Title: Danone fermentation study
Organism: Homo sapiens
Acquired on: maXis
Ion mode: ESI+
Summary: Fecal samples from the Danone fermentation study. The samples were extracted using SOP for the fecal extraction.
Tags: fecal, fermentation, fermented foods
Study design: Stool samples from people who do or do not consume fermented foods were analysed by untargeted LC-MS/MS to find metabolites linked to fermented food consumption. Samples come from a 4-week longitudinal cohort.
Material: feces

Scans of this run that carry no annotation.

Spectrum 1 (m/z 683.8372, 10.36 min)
strong (>30%): 117.0906 175.1338 186.1243 247.8317 366.1418 389.2525 409.2671 447.2931 467.3105 505.3346 563.3777 621.4188 663.4511 679.4615

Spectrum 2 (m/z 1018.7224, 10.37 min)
strong (>30%): 1018.7101
medium (5-30%): 1016.2278 1016.7327
weak (<5%): 87.0430 447.2872 505.3339 563.3781 621.4257 679.4682 737.5016 738.5092 795.5452 853.5946 1015.6974

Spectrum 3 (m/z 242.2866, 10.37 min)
strong (>30%): 242.2857
medium (5-30%): 112.1104
weak (<5%): 85.1014 105.0348 115.9701 118.9741 143.9724 168.1210 175.0323 197.0353 202.9959 224.1555

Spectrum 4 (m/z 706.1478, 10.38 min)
strong (>30%): 365.1362 706.1492
medium (5-30%): 87.0439 337.1045 366.1376 686.7977 687.4749 704.4843
weak (<5%): 117.0908 306.2034 409.2714 445.2700 467.3112 704.1555

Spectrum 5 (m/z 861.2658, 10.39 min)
strong (>30%): 861.2645
medium (5-30%): 99.0801 244.1702 525.3435 583.3901 803.2189 858.5793 859.2742 859.6227
weak (<5%): 175.1347 554.3701 795.5359 803.5612 857.5477

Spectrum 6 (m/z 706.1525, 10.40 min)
strong (>30%): 365.1366 706.1500
medium (5-30%): 81.0303 87.0428 366.1415 686.8073 687.1414 687.4738 703.8272 704.1570 704.4915
weak (<5%): 99.0809 101.0956 215.1450

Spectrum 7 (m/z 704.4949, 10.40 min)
strong (>30%): 365.1371
medium (5-30%): 87.0440 117.0881 175.1305 226.9569 267.1788 337.1098 366.1441 619.4023 686.8098 701.4189 702.1285
weak (<5%): 233.1765 700.4822

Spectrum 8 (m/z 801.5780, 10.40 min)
strong (>30%): 87.0441 563.3826 795.5512 801.5745
medium (5-30%): 88.0477 90.9809 99.0799 101.0938 233.1762 525.3563 796.2299 796.5446 797.8838 799.3548

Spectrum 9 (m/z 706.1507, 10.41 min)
strong (>30%): 365.1360 706.1526
medium (5-30%): 81.0323 87.0449 366.1408 686.8107 687.1415 687.4753 703.8210 704.1564 704.4886
weak (<5%): 325.2182 371.2346 687.8105

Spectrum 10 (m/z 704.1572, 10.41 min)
strong (>30%): 365.1358
medium (5-30%): 87.0443 175.1310 186.1228 258.1558 329.1990 366.1389 438.2835 467.8105 661.4707 686.8187 687.4746 690.4571 704.1582

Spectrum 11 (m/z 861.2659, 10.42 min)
strong (>30%): 861.2664
medium (5-30%): 87.0448 108.0919 157.1215 233.1761 409.7711 421.9583 525.3581 670.4627 803.2362 858.5946 858.9392 859.2685 859.6155

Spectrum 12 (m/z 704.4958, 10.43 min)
strong (>30%): 365.1364
medium (5-30%): 87.0449 115.0782 145.0813 175.1319 186.1212 215.1435 233.1739 344.2355 366.1354 445.2835 661.4436 701.1378 704.4975

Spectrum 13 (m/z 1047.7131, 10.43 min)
strong (>30%): 1047.7211
medium (5-30%): 87.0440 203.1267 261.1743 1019.2120 1023.7168 1044.2242 1044.7262 1045.2223 1045.7749
weak (<5%): 677.4363 960.1506 1020.2215 1045.5518

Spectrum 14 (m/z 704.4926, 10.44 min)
strong (>30%): 365.1368 704.4904
medium (5-30%): 87.0454 117.0909 175.1323 233.1730 273.1861 360.2505 366.1422 367.1460 467.3171 679.4537 687.1425 702.4941

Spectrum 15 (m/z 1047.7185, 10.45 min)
strong (>30%): 1047.7250
medium (5-30%): 87.0438 117.0933 875.0931 1024.2034 1044.2156 1044.7223 1045.2419 1045.6940 1045.7545
weak (<5%): 1018.7151 1019.2297 1023.7001 1025.2173

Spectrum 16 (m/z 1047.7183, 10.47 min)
strong (>30%): 1047.7184
medium (5-30%): 87.0443 1023.7167 1024.6979 1044.2280 1044.7318 1045.2295 1045.7494
weak (<5%): 99.0794 117.0874 911.6423 1024.1757 1025.1960 1046.2155

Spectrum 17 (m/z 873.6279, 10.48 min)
strong (>30%): 559.5183 560.5220
medium (5-30%): 117.0901 337.1012 561.5197 870.0879 870.5907 871.5873
weak (<5%): 87.0432 822.5578 849.5920 850.1033 869.2598 871.6287

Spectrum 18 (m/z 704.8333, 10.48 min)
strong (>30%): 87.0433 365.1355 704.8333
medium (5-30%): 101.0938 117.0902 175.1331 200.1201 233.1740 366.1392 438.2873 621.4185 699.1639 702.1667 702.5163

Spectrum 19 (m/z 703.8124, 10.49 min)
strong (>30%): 87.0455 117.0918 365.1365
medium (5-30%): 81.0306 99.0799 175.1324 215.1487 233.1683 248.1655 380.2519 389.2508 447.2937 467.3069 703.8165

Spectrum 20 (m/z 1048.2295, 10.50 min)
strong (>30%): 1046.7106 1048.2334
medium (5-30%): 87.0441 1044.2264 1044.7347 1045.2522 1045.7604 1046.2529
weak (<5%): 215.1438 621.4278 679.4582 1023.7040 1024.1870 1024.7115

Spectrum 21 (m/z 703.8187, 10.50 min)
strong (>30%): 87.0449 365.1359 703.8150
medium (5-30%): 81.0325 117.0918 186.1284 233.1743 325.2220 389.2527 447.3022 496.3351 525.3444 621.4239 679.4657

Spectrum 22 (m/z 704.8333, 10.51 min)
strong (>30%): 87.0435 117.0903 365.1363 704.8318
medium (5-30%): 81.0307 101.0944 186.1273 215.1499 305.8750 325.2208 366.1411 467.3086 563.3783 699.1534

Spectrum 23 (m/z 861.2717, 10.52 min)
strong (>30%): 861.2656
medium (5-30%): 117.0888 331.2158 496.3339 525.3514 554.3685 559.5136 857.6360 858.5848 859.2673 859.6012
weak (<5%): 313.2012 803.5505 853.5767

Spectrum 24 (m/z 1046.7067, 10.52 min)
strong (>30%): 1046.7074
medium (5-30%): 81.0304 87.0449 186.1254 203.1310 853.5911 911.6373 1023.6830 1024.2052 1024.6946 1044.2179 1044.7305 1044.8000
weak (<5%): 1042.7800

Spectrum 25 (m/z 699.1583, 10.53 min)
strong (>30%): 87.0442 99.0806 101.0960 247.8298 273.1817 306.2108 447.2948 496.3290 505.3372 559.5240 560.5187 621.4161 696.1428 696.4767

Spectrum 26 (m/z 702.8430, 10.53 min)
strong (>30%): 87.0432 117.0902 175.1320 365.1388 409.2708 438.2877 467.3105 496.3290 699.4709
medium (5-30%): 305.8712 389.2538 438.7928 447.2887 563.3777

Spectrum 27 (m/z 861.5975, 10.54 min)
strong (>30%): 861.6024
medium (5-30%): 584.3963 642.4406 859.2781 859.6160 859.9521
weak (<5%): 99.0782 159.1438 273.1826 467.3045 612.9150 795.5474 857.5859 858.0834

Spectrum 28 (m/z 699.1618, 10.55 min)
strong (>30%): 81.0312 87.0437 117.0909 157.1232 175.1336 233.1755 247.8309 331.2162 409.2636 447.2924 467.3100 621.4187 679.4588 696.4647

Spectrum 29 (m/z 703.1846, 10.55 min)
strong (>30%): 117.0929 175.1312 305.8691 325.2175 365.1380 438.2868 447.2938 679.4575
medium (5-30%): 87.0446 186.1223 267.1773 467.3169 505.3341 699.4801

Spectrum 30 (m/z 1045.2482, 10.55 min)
strong (>30%): 795.5576 1045.2544
medium (5-30%): 87.0437 117.0900 447.2954 505.3309 679.4758 737.5068 796.4899 853.5790 911.6375 1023.7104 1024.2251 1024.7032
